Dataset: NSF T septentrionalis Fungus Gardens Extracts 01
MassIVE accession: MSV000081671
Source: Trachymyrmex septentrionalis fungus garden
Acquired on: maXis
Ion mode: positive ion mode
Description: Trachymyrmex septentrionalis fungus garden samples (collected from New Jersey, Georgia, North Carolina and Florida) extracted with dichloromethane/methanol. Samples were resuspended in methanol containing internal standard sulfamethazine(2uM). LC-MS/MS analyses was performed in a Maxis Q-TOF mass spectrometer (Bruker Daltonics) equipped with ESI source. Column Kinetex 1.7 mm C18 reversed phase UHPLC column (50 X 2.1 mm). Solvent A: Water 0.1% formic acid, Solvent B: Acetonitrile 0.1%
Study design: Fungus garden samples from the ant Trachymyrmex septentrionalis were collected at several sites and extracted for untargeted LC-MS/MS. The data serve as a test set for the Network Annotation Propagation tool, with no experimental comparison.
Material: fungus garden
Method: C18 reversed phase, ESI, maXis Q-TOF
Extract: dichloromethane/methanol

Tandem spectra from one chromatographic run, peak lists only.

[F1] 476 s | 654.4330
180.1360 (21), 198.1489 (32), 278.1123 (48), 313.2765 (27), 334.1434 (35), 352.1510 (100), 353.1555 (33), 481.3874 (38), 492.3988 (39), 533.2512 (20), 550.2535 (31), 551.2540 (24), 577.2415 (38), 578.2517 (17), 590.3748 (98), 591.3840 (32), 593.2969 (20), 595.2523 (30), 603.2266 (18), 609.2644 (26), 637.2556 (25), 651.2844 (30)

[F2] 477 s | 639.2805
233.0898 (7), 254.1541 (7), 385.3455 (8), 474.2092 (12), 475.2198 (8), 534.2686 (10), 535.2324 (14), 551.2437 (7), 561.2496 (100), 562.2541 (26), 563.2498 (13), 571.2531 (7), 589.2440 (22), 590.2382 (13), 593.2745 (9), 603.2501 (14), 607.2564 (10), 621.2726 (65), 622.2819 (23), 624.2863 (11), 637.4446 (8), 639.2764 (94)

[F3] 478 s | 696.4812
184.0737 (100), 193.0863 (3), 207.2097 (3), 255.2213 (4), 299.0997 (4), 325.0425 (3), 367.2878 (4), 417.3616 (3), 517.4401 (4), 523.4681 (11), 524.4688 (8), 526.7985 (3), 575.4959 (4), 664.4513 (12), 665.4425 (7), 666.4646 (3), 667.2429 (4), 677.2471 (3), 692.4520 (4), 693.4282 (5), 693.4687 (3), 694.4321 (6)

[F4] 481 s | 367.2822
187.1460 (52), 201.1630 (64), 225.0859 (45), 238.2289 (21), 255.2068 (23), 284.2964 (80), 287.1310 (27), 298.2622 (29), 322.2289 (68), 367.2859 (100)

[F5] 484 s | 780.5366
184.0680 (29), 216.1107 (18), 217.1940 (18), 295.1999 (17), 296.1964 (19), 313.2741 (27), 320.2694 (24), 347.1728 (16), 454.4505 (17), 467.3698 (91), 468.3813 (27), 471.3733 (19), 507.4012 (45), 571.4637 (32), 589.4822 (100), 590.4836 (19), 600.5392 (19), 630.4144 (74), 631.4116 (17), 632.4197 (20), 677.3952 (21), 748.5208 (24)

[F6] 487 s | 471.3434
176.9739 (18), 205.1212 (13), 223.1134 (19), 226.0827 (11), 232.0729 (12), 233.1184 (16), 242.1043 (20), 306.2940 (15), 307.2699 (18), 311.2888 (24), 355.2611 (11), 356.2603 (12), 361.2875 (11), 368.2907 (12), 368.3514 (100), 369.3578 (42), 405.3059 (12), 413.2564 (14), 419.3131 (10), 425.3575 (10), 452.4018 (10), 453.3273 (12)

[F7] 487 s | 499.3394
199.1492 (9), 200.1532 (11), 201.1790 (13), 207.0938 (8), 211.0717 (10), 247.1682 (10), 268.1369 (9), 284.2741 (12), 300.9873 (12), 308.0299 (10), 357.3182 (10), 385.3066 (13), 399.3277 (28), 400.3319 (11), 403.3205 (9), 408.2397 (11), 417.3346 (16), 483.2459 (12), 491.1481 (9), 496.2789 (8), 496.3829 (20), 499.3361 (100)

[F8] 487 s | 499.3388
179.1030 (9), 189.1723 (9), 193.0822 (8), 197.1360 (14), 201.1631 (11), 213.0919 (11), 221.0452 (12), 259.1695 (12), 303.2138 (10), 321.1534 (10), 325.1543 (13), 339.3019 (10), 357.3228 (19), 385.3289 (10), 395.3033 (9), 417.2192 (9), 437.3720 (11), 465.3306 (12), 496.2886 (10), 496.3960 (9), 497.3476 (10), 499.3406 (100)

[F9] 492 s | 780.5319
181.0866 (8), 184.0733 (18), 227.1802 (8), 229.1412 (12), 239.1710 (8), 254.2447 (8), 405.1653 (7), 435.3392 (8), 467.3728 (100), 468.3748 (13), 468.3968 (13), 469.4064 (7), 483.3857 (8), 507.4030 (18), 523.3889 (7), 589.4870 (18), 590.4732 (15), 597.4955 (12), 599.5087 (13), 607.4873 (9), 639.2822 (9), 777.4853 (9)

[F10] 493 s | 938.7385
177.1749 (7), 235.1672 (9), 352.3031 (8), 357.1718 (7), 380.2901 (7), 403.3132 (13), 436.3015 (7), 477.3246 (9), 545.2977 (8), 613.3003 (7), 660.4709 (8), 681.5828 (23), 682.5768 (12), 693.5881 (11), 716.6848 (7), 743.5933 (7), 902.7470 (7), 920.7344 (7), 934.7247 (9), 935.7479 (18), 936.5056 (8), 938.7407 (100)

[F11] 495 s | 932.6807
205.1583 (2), 325.2679 (1), 331.2550 (1), 409.3484 (3), 411.3585 (3), 433.3429 (3), 434.3520 (3), 438.3413 (2), 439.3471 (2), 451.3531 (6), 452.3526 (2), 455.3601 (2), 456.3575 (2), 457.3533 (1), 477.3329 (100), 477.5403 (2), 478.3369 (39), 479.3428 (5), 495.3463 (24), 496.3458 (7), 497.3518 (1), 563.5121 (1)

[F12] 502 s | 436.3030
183.1164 (8), 184.0723 (8), 191.1782 (34), 193.1204 (7), 199.1567 (7), 203.1407 (6), 203.1834 (12), 204.1838 (7), 217.1918 (18), 221.1540 (10), 235.1774 (13), 257.1840 (8), 275.1912 (7), 283.0980 (9), 293.2295 (7), 355.2693 (8), 357.0239 (9), 369.2859 (7), 407.3304 (7), 434.2461 (8), 434.7505 (7), 436.3018 (100)

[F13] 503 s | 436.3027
161.1334 (7), 175.1501 (10), 184.0888 (6), 186.1339 (7), 189.1606 (11), 191.1785 (33), 199.1492 (9), 203.1773 (41), 205.2022 (7), 211.1514 (9), 215.1480 (9), 215.1815 (7), 217.1914 (7), 235.1647 (8), 239.1782 (7), 241.1973 (8), 243.2037 (6), 271.2028 (6), 306.8333 (7), 337.2121 (7), 339.3057 (6), 436.3036 (100)

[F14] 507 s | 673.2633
263.2363 (6), 291.1892 (6), 306.1760 (10), 324.1794 (7), 337.2432 (5), 490.2026 (6), 492.2025 (8), 539.2281 (5), 541.1924 (10), 556.2099 (18), 567.3122 (6), 575.5289 (7), 596.2604 (7), 596.2947 (6), 606.2495 (7), 616.3792 (6), 619.2585 (5), 641.2222 (5), 642.2443 (26), 643.2445 (31), 644.2398 (8), 673.2579 (100)

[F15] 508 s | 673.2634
244.1675 (24), 250.1352 (22), 288.1556 (33), 324.1846 (27), 332.1989 (22), 368.6763 (20), 561.2154 (79), 562.2213 (30), 563.2330 (22), 573.4887 (27), 575.5024 (60), 577.5252 (22), 595.2968 (38), 596.2593 (21), 607.2604 (19), 614.3683 (29), 642.2508 (51), 643.2600 (21), 670.3259 (26), 671.3040 (28), 671.3824 (22), 673.2610 (100)

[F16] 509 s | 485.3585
201.1218 (7), 205.0017 (9), 242.1509 (9), 249.0089 (10), 253.0680 (9), 255.1704 (11), 313.1991 (11), 317.2433 (10), 321.3239 (11), 325.2881 (13), 354.2408 (12), 368.3213 (8), 387.3252 (9), 396.2667 (14), 397.2692 (7), 401.3139 (9), 415.3181 (7), 439.3222 (10), 454.3088 (10), 482.3688 (7), 482.4760 (8), 485.3628 (100)

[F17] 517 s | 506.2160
183.0864 (16), 187.1514 (12), 191.1439 (100), 192.1437 (11), 204.1749 (10), 209.1283 (12), 227.1045 (20), 237.1071 (17), 239.1151 (14), 255.1244 (17), 260.0262 (11), 284.0295 (13), 290.2121 (11), 301.0721 (15), 315.0995 (16), 316.0884 (11), 317.1804 (10), 357.1209 (10), 377.2106 (14), 503.3109 (11), 504.3517 (15), 504.3788 (11)

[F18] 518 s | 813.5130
184.0742 (29), 184.1709 (2), 205.1184 (2), 257.1539 (2), 337.1488 (2), 368.2317 (3), 403.1561 (2), 467.3436 (2), 511.3219 (2), 519.2968 (9), 520.3016 (5), 523.4672 (3), 535.2829 (5), 536.2903 (3), 575.4890 (3), 698.4902 (2), 699.9891 (2), 753.4656 (2), 781.4730 (3), 811.3516 (2), 811.4901 (3), 813.5142 (100)

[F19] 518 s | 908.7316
184.0763 (8), 253.1973 (9), 259.1981 (9), 284.1851 (8), 369.3088 (11), 383.3240 (18), 389.2994 (8), 395.3200 (12), 550.2726 (8), 589.4766 (8), 625.5634 (9), 634.5105 (8), 637.5562 (12), 651.5690 (16), 652.5042 (9), 669.5157 (8), 853.5175 (8), 873.7043 (8), 881.6037 (8), 905.6198 (9), 906.7444 (23), 908.7352 (100)

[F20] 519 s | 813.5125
184.0750 (14), 185.0799 (3), 206.1202 (3), 211.0983 (3), 238.1049 (3), 358.1961 (3), 368.2635 (3), 369.3106 (3), 469.3319 (3), 499.4109 (3), 519.2925 (14), 520.2987 (3), 535.2908 (14), 536.3002 (3), 543.3969 (3), 592.4901 (3), 647.3920 (3), 753.6008 (3), 779.6158 (3), 809.5369 (3), 811.5721 (3), 813.5114 (100)

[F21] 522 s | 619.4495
234.1730 (34), 253.2295 (39), 299.2516 (28), 311.1474 (33), 319.2087 (33), 335.1792 (36), 364.3640 (31), 411.1230 (45), 462.7007 (34), 469.3331 (29), 476.3080 (29), 502.3313 (42), 534.4037 (33), 558.3955 (32), 561.2457 (100), 561.3007 (33), 562.2518 (78), 578.2449 (29), 604.2808 (39), 612.1547 (29), 617.4139 (67), 617.4704 (36)

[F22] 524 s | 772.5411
184.0731 (100), 185.0772 (5), 195.0017 (8), 196.1197 (4), 244.2350 (4), 277.2166 (4), 337.2661 (6), 338.2667 (5), 394.4190 (4), 415.2203 (5), 503.4056 (4), 573.4907 (4), 575.4987 (5), 597.4872 (17), 599.4915 (5), 611.4633 (6), 625.3728 (8), 629.4734 (5), 631.5630 (10), 632.5681 (7), 754.5462 (10), 770.5359 (7)

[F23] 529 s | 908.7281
223.2247 (8), 235.2081 (8), 369.3044 (8), 385.3341 (15), 395.3241 (14), 396.3316 (8), 399.3185 (9), 423.3588 (9), 625.5743 (9), 626.4744 (10), 634.4728 (10), 637.5450 (12), 650.5049 (18), 651.5584 (30), 652.4955 (8), 663.5634 (11), 849.5397 (8), 904.7490 (12), 905.6051 (10), 905.7325 (13), 906.7584 (25), 908.7331 (100)

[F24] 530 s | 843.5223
289.0740 (3), 326.2723 (3), 343.2386 (3), 363.1576 (3), 414.2259 (3), 451.3396 (4), 469.1408 (2), 487.2654 (3), 518.2893 (3), 519.2953 (4), 530.3874 (3), 546.4225 (3), 555.9107 (3), 563.4983 (3), 565.3035 (11), 567.3065 (3), 577.5209 (4), 586.4362 (3), 681.4800 (3), 797.5520 (3), 839.6847 (3), 843.5215 (100)

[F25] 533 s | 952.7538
228.1617 (7), 293.1557 (7), 304.1105 (7), 313.2765 (13), 385.2993 (11), 391.2069 (7), 393.1681 (8), 451.2865 (8), 481.3896 (9), 575.5277 (7), 649.5411 (10), 667.5556 (13), 668.5663 (11), 669.5624 (7), 679.5648 (11), 838.5057 (7), 916.7250 (11), 934.7343 (7), 948.7521 (9), 950.6018 (13), 950.7545 (29), 952.7626 (100)

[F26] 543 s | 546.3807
165.0563 (8), 183.0621 (13), 191.1012 (4), 192.1327 (5), 214.1161 (5), 237.0715 (6), 238.1467 (6), 255.0814 (10), 266.1454 (5), 305.1695 (5), 356.1702 (5), 377.1944 (18), 378.1763 (5), 388.7705 (6), 434.2468 (27), 435.2663 (7), 437.2126 (5), 489.3282 (6), 528.4392 (5), 544.3614 (10), 544.4440 (5), 546.3765 (100)

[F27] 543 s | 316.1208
178.0418 (5), 196.0733 (6), 197.0833 (28), 205.0814 (5), 214.0376 (4), 215.0435 (8), 217.0292 (9), 232.0595 (9), 237.1183 (5), 246.0510 (4), 256.2645 (5), 257.0808 (5), 260.0601 (100), 261.0611 (29), 262.0571 (37), 263.0492 (6), 266.1265 (4), 274.0775 (4), 282.1143 (5), 302.0930 (5), 314.1840 (4), 316.1234 (70)

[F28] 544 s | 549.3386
173.0975 (19), 183.0656 (59), 209.1369 (16), 210.0446 (16), 227.0956 (16), 251.0495 (17), 260.2437 (34), 268.9706 (24), 286.9567 (15), 297.1655 (15), 297.2000 (15), 377.1950 (39), 435.2545 (19), 437.2206 (49), 439.2363 (36), 440.2279 (18), 489.3148 (29), 490.3146 (20), 491.3400 (19), 546.3759 (100), 547.3779 (66), 549.3367 (35)

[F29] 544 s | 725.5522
187.0828 (2), 234.0838 (2), 234.1417 (2), 255.1189 (3), 255.1785 (2), 265.1372 (2), 281.1381 (4), 287.2100 (2), 297.1370 (3), 307.1805 (2), 322.1607 (2), 331.1927 (2), 339.2515 (3), 353.2528 (2), 393.2532 (2), 395.2764 (2), 409.2879 (2), 526.4799 (1), 677.4495 (2), 723.4259 (7), 723.4846 (3), 725.5530 (100)

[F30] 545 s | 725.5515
183.0566 (3), 193.0929 (5), 195.1185 (3), 213.1315 (3), 237.1129 (6), 242.1219 (3), 294.1675 (3), 330.1319 (4), 337.2914 (4), 353.2654 (4), 354.2792 (3), 380.2313 (3), 412.2460 (3), 436.2871 (3), 496.3298 (3), 529.1917 (3), 552.5053 (5), 626.5005 (3), 714.0064 (4), 722.4801 (5), 723.5038 (9), 725.5539 (100)

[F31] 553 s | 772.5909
184.0740 (100), 185.0778 (6), 247.2406 (7), 257.2251 (12), 274.2552 (22), 275.2374 (19), 280.2630 (12), 282.2785 (8), 292.2624 (31), 293.2630 (7), 300.2890 (54), 301.2926 (6), 310.2720 (9), 380.3151 (7), 556.5191 (7), 574.5173 (31), 575.5222 (6), 592.5256 (11), 593.5371 (7), 631.5624 (5), 633.5703 (4), 756.5477 (10)

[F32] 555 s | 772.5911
184.0744 (89), 195.0029 (13), 231.2115 (9), 245.2262 (9), 247.2412 (10), 257.2239 (28), 274.2537 (45), 275.2368 (70), 280.2604 (22), 282.2815 (12), 292.2628 (57), 293.2658 (16), 300.2906 (100), 301.2954 (12), 310.2722 (25), 392.3566 (8), 556.5045 (16), 557.5148 (17), 574.5167 (54), 575.5205 (19), 592.5289 (22), 631.5703 (10)

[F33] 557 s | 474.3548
176.1495 (4), 183.0635 (7), 189.1268 (4), 189.1651 (3), 211.1056 (4), 216.1148 (4), 232.0913 (3), 232.1104 (4), 239.1099 (3), 250.1110 (4), 252.1193 (3), 256.1409 (3), 262.1304 (3), 362.2302 (58), 362.3211 (3), 363.2311 (3), 427.4090 (4), 435.2646 (3), 471.3413 (6), 472.3441 (5), 472.4850 (3), 474.3539 (100)

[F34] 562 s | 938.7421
235.2065 (7), 241.1235 (7), 282.2932 (7), 367.2897 (9), 395.1613 (7), 415.3136 (9), 453.3397 (8), 513.2579 (7), 593.2432 (7), 651.5551 (11), 660.4708 (10), 661.5104 (8), 664.5651 (9), 681.5847 (21), 693.5689 (18), 920.7316 (8), 934.7567 (15), 935.5528 (12), 935.7549 (19), 936.1254 (8), 936.7618 (14), 938.7351 (100)

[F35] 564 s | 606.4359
195.1294 (13), 205.1521 (13), 217.1234 (17), 236.1387 (13), 258.1465 (29), 276.1581 (100), 277.1658 (16), 289.1219 (14), 294.1722 (15), 297.2055 (13), 317.2267 (14), 322.1685 (64), 334.2146 (14), 336.1803 (27), 337.1825 (25), 364.1849 (13), 382.1841 (19), 434.2950 (15), 547.2689 (31), 548.2274 (14), 548.2685 (47), 606.4316 (47)

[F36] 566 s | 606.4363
190.1237 (14), 217.1234 (51), 219.1423 (14), 235.1331 (44), 258.1485 (66), 259.1558 (16), 276.1576 (100), 277.1657 (44), 294.1735 (20), 305.1594 (15), 322.1663 (73), 323.1725 (25), 336.1789 (84), 364.1829 (28), 382.1806 (16), 434.2952 (70), 435.2947 (27), 448.3123 (15), 494.3066 (30), 547.2736 (17), 603.4356 (14), 606.4373 (40)

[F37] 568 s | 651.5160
177.1286 (1), 236.1349 (1), 280.1737 (1), 321.2444 (1), 335.2544 (6), 336.2558 (2), 339.2490 (12), 340.2511 (3), 340.3692 (1), 341.2464 (1), 342.2773 (1), 409.2541 (1), 531.4442 (1), 538.3367 (2), 579.2530 (2), 589.4010 (1), 633.4958 (1), 648.4165 (2), 648.4875 (1), 649.4864 (1), 649.6509 (1), 651.5169 (100)

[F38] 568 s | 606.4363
197.0930 (12), 199.1173 (13), 216.1406 (15), 217.1219 (57), 235.1299 (35), 258.1474 (73), 259.1626 (12), 276.1558 (76), 294.1721 (21), 304.1579 (16), 322.1628 (100), 323.1692 (31), 336.1803 (63), 337.1768 (15), 364.1707 (34), 414.2487 (12), 434.2908 (67), 448.3115 (12), 494.3179 (18), 517.2686 (13), 547.2679 (49), 606.4358 (28)

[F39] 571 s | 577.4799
222.0500 (6), 237.0441 (8), 264.0570 (8), 267.0774 (8), 277.1735 (7), 292.1630 (7), 303.2275 (7), 313.2821 (6), 348.2357 (8), 410.1806 (8), 419.0489 (6), 465.2548 (11), 467.2558 (7), 493.4174 (12), 494.4230 (12), 521.3147 (9), 522.3053 (9), 574.3171 (9), 574.5206 (8), 575.4991 (7), 575.5463 (6), 577.4797 (100)

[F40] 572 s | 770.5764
181.1593 (9), 184.0742 (47), 261.2489 (12), 273.2163 (15), 278.2488 (36), 290.2473 (100), 291.2328 (15), 300.2916 (25), 308.2580 (45), 376.3226 (32), 377.3257 (13), 392.3513 (17), 393.3556 (9), 415.1847 (10), 572.5075 (33), 573.5005 (9), 590.5136 (28), 591.5089 (9), 597.4854 (22), 613.5132 (12), 613.5509 (9), 614.5348 (12)

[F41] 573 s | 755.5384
184.0751 (49), 185.0706 (25), 233.1753 (32), 282.1075 (24), 283.1193 (27), 320.1476 (32), 338.1617 (28), 437.2455 (25), 447.2840 (24), 492.2866 (24), 493.2913 (24), 494.3148 (23), 523.4738 (100), 538.4643 (24), 580.5616 (24), 606.4247 (26), 616.5365 (34), 617.5397 (46), 734.3997 (29), 752.5208 (57), 753.4917 (31), 753.5555 (29)

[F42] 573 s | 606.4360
217.1241 (4), 230.1491 (5), 235.1346 (4), 245.1163 (4), 258.1482 (7), 260.1648 (5), 276.1588 (42), 304.1546 (15), 322.1660 (100), 323.1680 (20), 324.1677 (8), 349.1974 (4), 388.2811 (19), 389.2939 (4), 416.2773 (9), 434.2881 (46), 435.2900 (12), 494.3069 (11), 546.4190 (7), 547.2642 (4), 547.4155 (7), 606.4341 (28)

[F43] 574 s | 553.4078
173.1435 (16), 225.0878 (18), 249.1535 (14), 262.2560 (15), 263.2563 (26), 266.1763 (16), 282.1056 (18), 282.2762 (33), 296.2527 (31), 297.1706 (19), 298.1713 (13), 299.1556 (14), 330.1509 (14), 357.0660 (15), 365.2236 (13), 433.3630 (21), 459.3138 (13), 472.4433 (13), 534.3380 (17), 550.6262 (31), 551.2880 (16), 553.4056 (100)

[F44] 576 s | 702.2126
223.0650 (28), 224.0644 (6), 225.0440 (21), 227.0222 (6), 266.9998 (6), 281.0511 (18), 285.0099 (18), 286.0088 (7), 299.0612 (61), 300.0605 (12), 301.0584 (9), 303.0227 (5), 341.0193 (20), 355.0694 (100), 356.0698 (29), 357.0692 (19), 359.0284 (47), 360.0271 (15), 361.0270 (9), 371.0993 (9), 373.0804 (8), 429.0869 (15)

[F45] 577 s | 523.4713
177.1650 (6), 190.1202 (12), 191.1030 (19), 192.1097 (7), 208.1338 (15), 209.1202 (8), 232.1313 (15), 250.1443 (100), 251.0477 (5), 251.1462 (29), 278.1347 (12), 279.1447 (17), 296.1478 (23), 297.1496 (10), 327.2203 (6), 408.2782 (31), 409.2759 (11), 520.4050 (44), 520.5369 (7), 521.3066 (7), 521.3946 (13), 523.4766 (12)

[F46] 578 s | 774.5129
184.0725 (39), 277.1021 (3), 279.1249 (4), 295.1178 (4), 311.1526 (3), 323.1469 (5), 334.1674 (12), 335.1645 (6), 352.1768 (3), 400.3011 (3), 427.3701 (3), 492.3781 (3), 601.5339 (3), 621.4222 (3), 631.5653 (8), 683.4855 (4), 712.4875 (4), 714.4909 (18), 715.4880 (9), 771.5165 (5), 772.5015 (18), 774.5132 (100)

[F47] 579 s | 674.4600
239.0926 (38), 250.1443 (17), 251.1258 (12), 293.1705 (16), 294.1368 (50), 335.2217 (39), 336.2210 (15), 337.2130 (14), 381.3528 (15), 421.2560 (29), 424.2643 (14), 453.2257 (19), 477.3023 (13), 502.3299 (13), 551.3314 (24), 575.5031 (23), 611.4673 (15), 616.4467 (12), 671.4883 (72), 672.4462 (23), 672.5603 (18), 674.4586 (100)

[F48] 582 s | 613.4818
175.1514 (17), 190.1608 (16), 196.0625 (20), 201.1593 (17), 229.1962 (16), 235.1059 (16), 261.2247 (41), 307.3069 (16), 333.2413 (22), 341.2780 (24), 343.2395 (19), 345.2565 (20), 359.0264 (19), 368.2079 (16), 381.2752 (19), 383.3400 (20), 423.3677 (38), 492.3734 (19), 521.4335 (26), 539.4404 (27), 611.4767 (18), 613.4762 (100)

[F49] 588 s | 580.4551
175.0698 (16), 190.1245 (46), 190.1725 (12), 192.1381 (40), 208.1366 (13), 216.0943 (15), 218.1152 (21), 220.0948 (36), 221.0992 (12), 226.1932 (16), 236.1293 (21), 237.1312 (15), 246.1165 (17), 258.0198 (16), 262.1110 (40), 264.1234 (100), 265.1257 (32), 282.1301 (20), 327.1938 (13), 338.2184 (13), 434.4391 (13), 580.4625 (12)

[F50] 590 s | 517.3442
174.1152 (6), 211.9900 (4), 221.0420 (3), 245.1096 (4), 251.0462 (29), 276.1314 (4), 307.1098 (70), 308.1156 (4), 309.1112 (4), 363.1735 (100), 364.1783 (15), 381.1789 (6), 407.2441 (5), 411.2306 (5), 419.2408 (4), 447.3895 (4), 457.3659 (4), 500.2753 (4), 514.3632 (5), 514.4299 (4), 515.3194 (4), 515.3709 (13)

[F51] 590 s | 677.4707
219.1353 (18), 272.1532 (18), 273.1944 (39), 288.1299 (17), 317.1880 (37), 327.0790 (19), 345.1808 (100), 363.1931 (19), 421.2593 (22), 425.1884 (17), 439.2052 (41), 453.2166 (27), 454.2083 (17), 455.2206 (18), 551.3287 (35), 552.3444 (23), 563.5024 (38), 563.5306 (30), 565.3392 (46), 566.3448 (19), 579.3542 (24), 653.4691 (23)

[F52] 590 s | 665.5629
177.1275 (21), 178.1271 (13), 209.1925 (11), 219.1727 (100), 245.0918 (82), 247.2020 (13), 261.1627 (10), 280.1509 (19), 309.1300 (16), 345.1875 (11), 387.1495 (12), 495.2767 (17), 496.2817 (10), 531.4375 (11), 549.5482 (11), 551.3223 (13), 605.4587 (10), 631.4661 (10), 662.5284 (12), 662.6467 (13), 663.5035 (20), 663.6982 (19)

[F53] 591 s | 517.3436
183.1256 (5), 197.0800 (6), 207.1767 (12), 217.1654 (5), 251.0453 (37), 299.0597 (5), 307.1104 (83), 317.3235 (6), 325.1230 (9), 333.3466 (5), 355.3029 (5), 363.1702 (100), 364.1768 (7), 365.1811 (8), 381.1735 (9), 407.2381 (11), 408.2383 (8), 419.2347 (13), 422.4727 (5), 433.4164 (5), 514.5222 (5), 515.3602 (6)

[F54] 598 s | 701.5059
187.1587 (7), 199.1697 (6), 208.2084 (6), 237.2350 (6), 264.2628 (8), 359.0265 (8), 447.2735 (6), 459.3212 (10), 563.5097 (10), 564.5019 (8), 583.4777 (6), 589.3786 (13), 589.5124 (11), 590.5198 (8), 600.5041 (8), 603.5361 (13), 604.5425 (6), 606.5425 (7), 645.4566 (7), 699.4493 (100), 700.0032 (6), 701.5031 (94)

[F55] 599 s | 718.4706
189.1406 (3), 195.0031 (100), 195.0448 (3), 196.0048 (9), 197.0190 (4), 261.2293 (3), 409.1221 (10), 461.2719 (3), 475.2462 (7), 493.2481 (5), 523.4742 (34), 524.4744 (24), 525.4738 (5), 526.4652 (3), 545.4596 (10), 546.4601 (6), 575.5012 (8), 603.5358 (7), 604.5319 (9), 605.5457 (4), 715.5168 (4), 718.4602 (3)

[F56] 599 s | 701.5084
223.0625 (11), 264.2754 (13), 282.2857 (10), 293.0595 (7), 295.0901 (9), 303.0164 (13), 329.2484 (7), 341.0191 (9), 355.0678 (30), 377.1999 (10), 398.2841 (7), 429.1111 (7), 444.2989 (7), 563.5040 (28), 564.5187 (13), 589.3788 (14), 589.5159 (9), 603.5333 (31), 604.5374 (12), 605.5509 (7), 699.4525 (89), 701.5030 (100)

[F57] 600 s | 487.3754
185.0457 (12), 187.1134 (5), 247.1222 (7), 265.1512 (8), 283.2023 (8), 315.2276 (7), 383.2964 (4), 397.3651 (7), 399.0404 (6), 404.2876 (8), 408.7737 (8), 455.3458 (100), 456.3554 (42), 457.2264 (6), 457.2552 (5), 457.3587 (9), 457.4155 (9), 466.3699 (6), 484.3006 (6), 485.4033 (12), 485.4706 (10), 487.3808 (76)

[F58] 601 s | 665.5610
177.1271 (19), 203.1089 (13), 219.1744 (100), 220.1799 (14), 225.1035 (11), 245.0907 (51), 251.1321 (13), 260.1280 (28), 263.1620 (14), 375.2615 (12), 380.3277 (18), 397.2455 (12), 439.1907 (21), 451.4313 (13), 472.4128 (13), 483.2580 (21), 495.2765 (12), 508.3607 (37), 509.3815 (12), 524.4929 (11), 662.6542 (12), 663.5288 (27)

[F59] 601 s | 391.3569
185.1354 (47), 197.1015 (41), 207.0318 (67), 213.1288 (36), 224.9983 (37), 225.0443 (100), 226.0472 (80), 227.0235 (40), 227.0535 (54), 239.1462 (70), 245.0100 (42), 251.1963 (45), 265.2420 (52), 268.1879 (67), 285.0238 (44), 299.0618 (99), 300.0640 (43), 306.0258 (39), 322.2545 (61), 323.2845 (36), 335.2917 (58), 389.2486 (58)

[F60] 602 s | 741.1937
198.9747 (25), 216.9862 (18), 239.0565 (33), 239.0949 (61), 241.0703 (33), 262.2540 (79), 281.0526 (38), 285.0068 (32), 299.0605 (100), 301.0601 (30), 341.0158 (43), 355.0706 (42), 356.0682 (18), 359.0315 (28), 360.0285 (23), 455.3521 (19), 551.4946 (21), 551.5142 (18), 562.5234 (19), 677.4760 (18), 699.4385 (19), 739.4587 (76)

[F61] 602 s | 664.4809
181.1661 (12), 201.0330 (13), 219.1737 (34), 245.0932 (21), 247.2126 (13), 299.2561 (15), 324.1531 (12), 351.1240 (13), 353.2672 (21), 380.2087 (12), 440.2292 (28), 492.3308 (19), 551.3311 (15), 552.3515 (95), 553.3555 (22), 563.5000 (19), 661.4508 (18), 661.5029 (14), 661.5425 (19), 662.4783 (13), 662.5264 (21), 664.4766 (100)

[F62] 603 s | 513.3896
179.1056 (6), 196.0671 (5), 207.0985 (5), 209.1547 (4), 230.1006 (5), 235.0948 (100), 236.1007 (16), 237.1108 (6), 238.1497 (6), 264.2715 (5), 303.2288 (4), 307.3084 (4), 413.3300 (4), 432.3933 (5), 453.4381 (4), 469.2968 (4), 477.3169 (4), 481.3662 (22), 482.3608 (6), 499.3905 (5), 511.4974 (9), 513.3891 (20)

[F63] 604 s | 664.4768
219.1757 (30), 220.1768 (16), 245.0917 (6), 260.1290 (13), 353.2641 (11), 380.2091 (14), 390.2748 (9), 436.2630 (8), 440.2294 (17), 492.3320 (13), 508.3577 (8), 510.3549 (9), 548.3947 (6), 551.3285 (9), 552.3522 (70), 553.3574 (25), 592.3564 (6), 604.4531 (12), 622.4778 (6), 661.5220 (7), 662.4986 (17), 664.4791 (100)
